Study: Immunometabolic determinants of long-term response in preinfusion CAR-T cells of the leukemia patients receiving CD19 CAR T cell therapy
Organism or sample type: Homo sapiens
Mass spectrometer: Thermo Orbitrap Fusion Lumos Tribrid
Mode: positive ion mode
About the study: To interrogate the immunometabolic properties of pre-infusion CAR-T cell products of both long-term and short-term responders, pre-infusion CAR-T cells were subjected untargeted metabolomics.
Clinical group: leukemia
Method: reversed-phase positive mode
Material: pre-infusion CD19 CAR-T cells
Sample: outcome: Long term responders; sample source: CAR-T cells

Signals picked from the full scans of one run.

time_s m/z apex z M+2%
271 623.327 2.8e5 - -
271 712.372 2.7e5 - -
271 711.800 2.5e5 - -
271 830.264 2.5e5 3 -
271 622.951 2.5e5 2 -
271 830.433 2.1e5 2 -
271 227.176 7.1e5 - -
271 135.075 5.9e5 - -
271 106.076 5.2e5 - -
271 232.059 4.3e5 - -
271 711.943 3.6e5 - -
271 623.077 2.6e5 2 -
271 996.518 1.9e5 - -
271 996.115 1.7e5 - -
272 623.201 2.0e5 - -
272 238.076 1.6e5 - -
272 152.107 2.3e5 - -
273 113.071 6.3e5 - -
273 998.905 2.0e5 - -
273 677.888 1.6e5 2 -
274 131.081 4.9e5 - -
274 126.103 3.0e5 - -
275 283.175 9.1e5 1 -
275 300.202 7.9e5 1 -
275 230.098 4.7e5 - -
275 713.936 1.9e5 - -
275 305.157 1.7e5 - -
275 328.233 1.7e5 - -
275 207.113 2.8e5 - -
275 998.705 2.2e5 - -
275 209.113 1.9e5 - -
275 258.117 1.6e5 - -
276 832.089 6.8e5 - -
276 832.423 4.3e5 - -
276 1247.628 3.1e5 1 -
276 162.111 1.9e5 - -
276 713.506 7.6e5 - -
276 713.220 5.4e5 1 -
276 713.650 5.0e5 - -
276 831.922 4.2e5 3 -
276 998.304 3.7e5 - -
276 713.793 3.3e5 - -
276 998.504 3.0e5 - -
276 831.755 2.7e5 1 -
276 624.444 2.2e5 - -
277 713.363 9.6e5 - -
277 1247.877 4.2e5 - -
277 713.076 2.1e5 - -
277 1248.379 1.9e5 - -
277 113.964 8.2e5 - -
277 314.181 2.4e5 - -
277 297.155 1.7e5 - -
278 179.093 4.1e5 - -
278 141.066 5.4e5 - -
279 118.086 1.2e6 - -
279 129.102 4.7e5 - -
279 115.087 4.7e5 - -
279 113.107 4.2e5 - -
280 114.091 3.7e5 - -
281 113.964 1.2e6 - -
281 182.109 3.1e5 1 -
281 709.654 2.4e5 - -
281 827.595 2.0e5 - -
282 709.511 3.2e5 - -
282 709.368 2.8e5 - -
282 154.990 3.5e5 - -
283 344.228 1.2e6 1 -
283 130.159 7.0e5 - -
283 327.201 5.5e5 1 -
283 168.147 1.7e5 - -
283 145.035 1.8e5 - -
285 113.107 4.1e5 - -
285 125.036 4.0e5 - -
286 358.207 3.2e5 1 -
287 113.071 5.1e5 - -
287 115.087 4.7e5 - -
288 124.087 1.5e6 - -
289 150.091 4.8e5 - -
289 129.102 3.9e5 - -
289 113.107 3.9e5 - -
290 371.228 3.9e5 - -
290 388.254 1.5e6 1 -
290 343.034 2.4e5 - -
290 360.061 2.1e5 - -
291 140.082 8.1e5 - -
291 141.066 4.6e5 - -
291 174.149 3.6e5 - -
293 402.233 3.1e5 - -
293 126.103 2.8e5 - -
295 126.103 2.5e5 - -
296 124.076 2.5e5 - -
296 416.213 1.7e5 - -
297 113.107 3.8e5 - -
297 415.254 2.7e5 1 -
297 340.260 7.4e5 1 -
297 220.133 1.7e5 - -
298 130.008 2.2e5 - -
298 138.091 1.5e6 1 -
299 223.098 5.3e5 - -
299 446.260 3.3e5 1 -
299 125.060 2.7e5 - -
300 125.986 5.8e5 - -
301 140.082 9.0e5 - -
301 334.223 2.1e5 - -
302 459.280 2.8e5 - -
303 113.107 4.8e5 - -
303 115.086 4.7e5 - -
303 126.103 3.2e5 - -
303 113.964 9.3e5 - -
303 113.071 5.0e5 - -
303 460.239 1.6e5 - -
304 111.092 2.8e5 - -
305 490.286 3.5e5 1 -
306 113.107 4.8e5 1 -
306 202.216 2.2e5 - -
307 503.306 2.9e5 - -
307 113.964 6.2e5 - -
308 197.103 9.5e5 1 -
308 113.071 8.0e5 - -
308 179.093 6.7e5 - -
308 114.091 4.7e5 - -
309 115.087 5.0e5 1 -
309 504.265 1.9e5 - -
309 141.066 5.1e5 - -
310 216.196 3.9e5 1 -
310 534.312 2.4e5 - -
310 137.071 1.6e5 - -
311 125.036 3.8e5 - -
311 183.102 3.4e5 - -
311 115.087 5.0e5 1 -
311 202.216 3.1e5 - -
311 122.071 2.5e5 - -
312 127.087 8.8e5 - -
312 113.071 7.8e5 - -
312 138.066 2.0e5 - -
312 117.066 1.6e5 - -
312 453.344 1.1e6 1 -
313 223.154 5.4e5 - -
313 116.107 2.9e5 - -
313 170.118 2.9e5 - -
313 906.189 2.4e5 - -
313 906.098 2.3e5 - -
313 268.212 2.1e5 - -
313 245.136 1.6e5 - -
313 830.423 4.2e5 - -
313 906.007 2.1e5 - -
313 712.150 2.1e5 - -
313 905.733 1.9e5 - -
313 290.160 1.7e5 - -
313 766.931 1.7e5 - -
313 295.116 1.6e5 - -
314 830.591 3.7e5 - -
314 830.508 2.9e5 - -
314 905.918 2.0e5 - -
315 779.337 8.6e5 - -
315 1071.334 6.8e5 - -
315 766.776 4.1e5 - -
315 715.061 3.5e5 - -
315 780.066 3.3e5 - -
315 766.855 3.2e5 - -
315 1224.238 3.2e5 - -
315 766.700 3.2e5 - -
315 830.674 3.2e5 - -
315 857.069 3.0e5 - -
315 779.246 2.8e5 - -
315 711.936 2.6e5 - -
315 714.393 2.6e5 - -
315 1428.275 2.3e5 - -
315 712.008 2.3e5 - -
315 996.608 2.3e5 - -
315 548.292 2.2e5 - -
315 712.222 2.2e5 - -
315 996.307 2.1e5 - -
315 1072.088 2.1e5 - -
315 846.166 2.0e5 - -
315 769.333 1.9e5 - -
315 766.545 1.9e5 - -
315 769.425 1.8e5 - -
315 830.757 1.8e5 - -
315 744.862 1.8e5 - -
315 818.946 1.7e5 - -
315 1224.812 1.7e5 - -
315 830.842 1.6e5 - -
315 779.519 1.4e6 - -
315 857.370 1.3e6 - -
315 779.701 1.2e6 - -
315 857.570 1.2e6 - -
315 779.428 1.1e6 - -
315 714.643 1.1e6 - -
315 714.727 1.1e6 - -
315 857.470 1.0e6 - -
315 952.521 9.3e5 - -
315 857.270 9.1e5 2 -
315 714.560 8.8e5 3 -
315 779.792 8.7e5 - -
315 952.410 8.5e5 3 -
315 1071.459 7.0e5 - -
315 1071.585 7.0e5 - -
315 158.003 5.7e5 - -
315 714.477 5.6e5 3 -
